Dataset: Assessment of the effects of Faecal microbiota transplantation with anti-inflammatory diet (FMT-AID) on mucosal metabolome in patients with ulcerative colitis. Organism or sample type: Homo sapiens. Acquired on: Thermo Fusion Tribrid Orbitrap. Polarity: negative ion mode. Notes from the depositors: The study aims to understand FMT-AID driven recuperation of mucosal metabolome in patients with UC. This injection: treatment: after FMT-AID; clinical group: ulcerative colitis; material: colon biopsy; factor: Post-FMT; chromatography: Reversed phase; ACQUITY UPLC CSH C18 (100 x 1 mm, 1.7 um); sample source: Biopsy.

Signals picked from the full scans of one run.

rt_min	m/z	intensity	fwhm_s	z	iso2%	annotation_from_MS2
0.82	398.8864	1.6e5	7	-	-
0.82	209.8085	1.4e5	5	-	-
0.82	220.9430	1.3e5	10	-	-
0.82	203.7991	1.2e5	7	-	-
0.82	207.8115	1.0e5	5	-	-
0.82	201.0350	1.0e5	5	-	-
0.85	96.9695	7.7e6	16	-	-	H2O4P-
0.85	105.0192	2.1e6	7	-	-	C3H5O4-
0.85	80.9747	2.1e6	12	-	-
0.85	209.0304	1.3e6	17	1	-	C6H9O8-
0.85	173.0400	9.2e5	5	1	-
0.85	132.0124	7.8e5	10	-	-
0.85	308.0989	6.3e5	18	1	-	C11H18NO9-
0.85	539.1389	5.1e5	7	1	27
0.85	601.1395	4.7e5	9	1	-
0.85	289.0332	4.1e5	28	1	-
0.85	202.9962	3.7e5	7	-	-	C3H8O8P-
0.85	274.1048	3.2e5	7	-	-
0.85	181.0718	2.8e5	9	-	-
0.85	229.0120	2.4e5	32	-	-
0.85	333.0595	2.3e5	23	-	-
0.85	406.0759	2.2e5	16	-	-
0.85	172.0463	1.5e5	5	-	-
0.85	247.0938	1.5e5	9	-	-
0.85	699.1167	1.4e5	7	-	-
0.87	194.9466	6.4e6	16	1	2
0.87	176.9360	2.4e6	16	-	-
0.87	292.9237	1.9e6	14	-	-
0.87	307.0074	8.3e5	12	1	3	C6H12O12P-
0.87	288.9969	7.9e5	14	1	-	C6H10O11P-
0.87	401.0576	1.8e5	9	1	-
0.87	419.0682	1.7e5	10	-	-
0.87	413.0748	1.2e5	12	-	-
0.87	383.0470	1.1e5	9	-	-
0.87	296.9784	1.1e5	18	-	-
0.90	259.0227	3.9e6	30	1	2
0.90	134.8945	2.0e6	18	-	-
0.90	356.9996	1.9e6	18	1	3	C6H15O13P2-
0.90	78.9589	1.0e6	28	-	-
0.90	136.8916	6.2e5	18	-	-
0.90	96.9601	5.0e5	11	-	-
0.90	196.8949	4.0e5	14	-	-
0.90	314.9056	2.8e5	16	-	-
0.90	454.9765	2.7e5	14	1	-
0.90	270.9863	2.0e5	14	-	-
0.90	387.0101	1.6e5	18	-	-
0.90	100.9335	1.5e5	12	-	-
0.90	427.0540	1.4e5	11	1	-
0.90	390.9006	1.3e5	12	-	-
0.90	115.9206	1.3e5	12	-	-
0.90	144.9234	1.2e5	12	-	-
0.90	326.9891	1.1e5	16	-	-
0.90	132.9001	1.1e5	16	-	-
0.90	276.9287	1.0e5	16	-	-
0.90	519.0526	1.0e5	16	-	-
0.93	132.9462	2.4e6	11	-	-
0.93	134.9432	8.6e5	23	-	-
0.93	398.0261	3.6e5	18	-	-	C8H18NO13P2-
0.93	178.9516	3.6e5	19	-	-
0.93	194.9376	3.0e5	14	-	-
0.93	216.9286	2.5e5	16	-	-
0.93	208.9623	2.4e5	25	-	-
0.93	135.8947	2.2e5	18	-	-
0.93	288.9875	1.8e5	9	-	-
0.93	412.8825	1.7e5	14	-	-
0.93	294.9992	1.1e5	26	-	-
0.96	80.9747	2.3e6	12	1	34
0.96	300.0492	8.1e5	35	1	-	C8H15NO9P-
0.96	110.9851	7.6e5	37	-	-
0.96	96.9599	4.8e5	7	-	-
0.99	230.9913	3.1e5	5	-	-	C4H8O9P-
0.99	199.0013	2.6e5	32	-	-
0.99	257.8113	2.2e5	30	-	-
0.99	259.8084	2.1e5	28	-	-
0.99	351.0379	1.2e5	7	-	-
0.99	275.0219	1.2e5	5	-	-
0.99	168.9907	1.2e5	32	-	-
0.99	701.1921	1.1e5	11	1	-
1.02	133.0141	7.3e6	7	1	1
1.02	91.0035	2.9e6	21	-	-
1.02	115.0036	4.4e5	9	-	-
1.02	155.8656	1.9e5	19	-	-
1.02	177.0405	1.1e5	9	-	-
1.05	135.0310	3.4e6	11	-	-
1.05	275.0887	1.4e6	9	1	-	C10H15N2O7-
1.05	226.9965	1.3e6	9	1	30
1.05	189.0340	1.2e6	5	-	-	C6H9N2O3S-
1.05	175.0248	1.1e6	7	-	-	C6H7O6-
1.05	146.0458	4.2e5	7	-	-
1.05	225.0108	3.4e5	5	-	-
1.05	183.0160	2.6e5	9	-	-
1.05	287.0111	2.5e5	5	-	-
1.05	304.1152	2.0e5	9	-	-
1.05	274.1047	2.0e5	9	-	-
1.05	373.0656	1.9e5	11	-	-
1.05	337.0779	1.7e5	5	-	-
1.05	155.0462	1.4e5	5	-	-
1.08	306.0768	4.1e6	7	-	-
1.08	111.0199	1.2e6	7	-	-
1.08	171.0079	9.6e5	7	-	-
1.08	322.0448	6.9e5	7	-	-
1.08	187.0013	1.8e5	32	-	-	C3H8O7P-
1.08	420.0218	1.8e5	7	-	-
1.08	148.0437	1.2e5	5	-	-
1.11	96.9695	4.1e6	9	-	-	H2O4P-
1.11	350.1095	1.1e5	9	-	-
1.14	89.0242	3.3e6	7	-	-	C3H5O3-
1.14	154.9282	3.8e5	46	-	-
1.14	128.0352	2.4e5	9	-	-
1.14	221.8345	1.2e5	44	-	-
1.14	241.8163	1.0e5	33	-	-
1.17	80.9747	2.1e6	25	-	-
1.17	197.0221	3.6e5	37	1	-
1.17	153.8685	2.4e5	28	-	-
1.17	243.8134	1.0e5	32	-	-
1.20	89.0243	5.2e6	25	1	-	C3H5O3-
1.20	91.0035	2.9e6	11	-	-
1.20	199.0377	4.5e5	51	-	-
1.20	300.0398	2.9e5	48	-	-
1.20	249.0032	2.1e5	11	-	-
1.23	151.0261	2.3e6	9	1	-
1.23	213.8893	4.4e5	21	1	65
1.23	115.0207	1.5e5	21	-	-
1.26	89.0243	4.6e6	7	1	-	C3H5O3-
1.26	146.9830	1.0e5	28	-	-
1.37	96.9600	4.9e5	25	-	-
1.40	96.9695	4.2e6	25	-	-	H2O4P-
1.40	156.9252	1.3e5	46	-	-
1.43	341.0393	5.1e5	16	1	-
1.46	279.0392	1.7e6	18	1	32
1.49	91.0035	3.7e6	25	-	-
1.49	289.0680	3.9e5	16	1	-
1.49	243.0624	3.7e5	16	1	-
1.52	306.0768	1.8e6	21	1	4
1.52	174.0408	2.4e5	16	1	-
1.55	116.9284	7.8e5	62	-	-
1.55	328.0587	1.1e5	21	1	-
1.61	87.0086	3.1e5	389	-	-
1.64	91.0035	3.8e6	12	-	-
1.70	167.0211	5.6e5	11	1	-
1.70	164.9273	1.4e5	37	-	-
1.73	80.9747	9.1e5	18	-	-
1.73	128.0352	5.6e5	9	-	-
1.76	91.0035	3.7e6	7	-	-
1.76	135.0311	2.5e6	14	1	-	C5H3N4O-
1.76	205.8397	4.9e5	41	-	-
1.76	215.8686	1.4e5	32	-	-
1.79	92.9279	2.3e5	25	-	-
1.79	209.8339	1.6e5	41	-	-
1.79	94.9249	1.4e5	27	-	-
1.79	154.8985	1.3e5	23	-	-
1.82	171.0079	4.2e5	16	1	35	C5H4ClN4O-
1.85	135.0311	2.8e6	7	1	-	C5H3N4O-
1.85	191.0198	2.4e5	32	1	-	Citric acid, C6H8O7 [M-H]-
1.88	173.0932	1.2e5	11	1	-
1.91	185.9940	2.7e5	12	1	34
1.91	164.0120	1.2e5	14	-	-
1.94	116.9284	9.2e5	28	-	-
1.94	75.0086	4.9e5	43	-	-
1.97	128.0352	4.2e6	14	1	1	C5H6NO3-
1.97	151.0261	8.7e5	12	-	-
1.97	205.8397	5.4e5	14	-	-
1.97	207.8368	5.1e5	53	1	-
1.97	290.8741	1.7e5	12	1	34
1.97	288.8770	1.7e5	12	-	-
1.97	160.0615	1.4e5	14	1	-
2.00	221.8518	3.5e5	9	1	105
2.00	220.8143	1.9e5	7	-	-
2.00	218.8172	1.8e5	7	-	-
2.00	225.8459	1.2e5	9	-	-
2.00	102.9567	1.1e5	37	-	-
2.03	257.8193	4.4e5	11	-	-
2.03	255.8223	4.3e5	11	-	-
2.03	259.8164	1.5e5	11	-	-
2.06	214.9882	1.6e5	12	-	-
2.09	151.0260	2.3e6	7	-	-
2.09	117.0192	1.0e6	7	-	-
2.09	115.0035	5.1e5	9	-	-
2.09	275.0176	3.8e5	98	-	-	6-phosphogluconic acid, C6H13O10P [M-H]-
2.09	96.9694	3.1e5	76	-	-	H2O4P-
2.11	89.0243	1.9e6	20	-	-	C3H5O3-
2.11	116.9284	1.1e6	11	-	-
2.11	225.0170	2.4e5	12	1	-
2.14	91.0035	4.7e6	12	-	-
2.17	151.0260	3.8e6	5	-	-
2.17	117.0192	1.1e6	11	1	1
2.17	115.0035	5.5e5	18	1	1	C4H3O4-
2.23	89.0242	1.7e6	9	-	-
2.23	188.0564	1.2e5	16	1	-	N-acetyl-dl-glutamic acid, C7H11NO5 [M-H]-
2.26	112.9855	6.5e5	32	-	-
2.26	152.0293	2.8e5	16	1	-
2.26	219.0136	1.9e5	14	1	-
2.26	214.0218	1.4e5	18	1	-
2.29	181.0717	1.1e5	9	-	-
2.41	96.9600	6.8e5	7	-	-
2.44	91.0035	4.8e6	18	-	-
2.44	248.0541	2.4e5	27	-	-	C10H11NNaO5-
2.44	180.0666	1.4e5	27	-	-
2.50	130.0508	5.7e5	14	1	-	C5H8NO3-
2.50	189.0404	1.1e5	16	-	-	C7H9O6-
